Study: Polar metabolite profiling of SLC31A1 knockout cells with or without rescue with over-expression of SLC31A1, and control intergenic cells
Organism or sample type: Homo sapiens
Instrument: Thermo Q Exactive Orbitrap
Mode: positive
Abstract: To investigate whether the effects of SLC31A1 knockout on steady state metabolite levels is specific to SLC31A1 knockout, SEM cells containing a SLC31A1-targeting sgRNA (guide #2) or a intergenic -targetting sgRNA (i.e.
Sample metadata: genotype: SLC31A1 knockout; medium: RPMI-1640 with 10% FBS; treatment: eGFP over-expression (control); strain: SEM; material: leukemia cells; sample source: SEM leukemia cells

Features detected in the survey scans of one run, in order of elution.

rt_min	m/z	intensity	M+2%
4.69	241.155	1.5e6	-
4.69	330.118	2.6e5	-
4.69	258.170	2.2e5	-
4.75	169.078	2.6e5	-
4.80	255.043	1.8e6	-
4.80	168.011	1.3e6	-
4.80	140.082	6.8e5	-
4.80	791.968	4.3e5	-
4.80	123.066	3.9e5	-
4.80	245.095	3.7e5	-
4.80	139.098	3.7e5	-
4.80	339.027	3.7e5	-
4.80	351.010	3.4e5	-
4.80	124.076	3.3e5	-
4.80	202.090	2.6e5	-
4.80	352.018	1.9e5	-
4.88	108.044	5.7e5	-
4.88	187.108	5.6e5	-
4.88	192.138	2.5e5	-
4.90	226.082	1.7e5	-
4.96	154.097	1.5e6	-
4.96	162.076	1.3e6	-
4.96	200.176	2.8e5	-
4.96	186.087	2.1e5	-
4.96	213.196	1.7e5	-
4.98	255.043	1.1e6	-
4.98	120.076	3.4e5	-
4.98	166.077	2.9e5	-
4.98	123.066	2.6e5	-
4.98	309.065	2.4e5	-
5.01	103.054	2.0e6	-
5.01	190.086	6.0e5	-
5.01	91.054	1.7e5	-
5.04	118.065	1.8e6	11
5.04	149.060	8.8e5	-
5.04	131.049	7.2e5	-
5.04	140.079	6.4e5	-
5.04	152.108	5.7e5	-
5.04	144.081	5.3e5	-
5.04	176.120	4.0e5	-
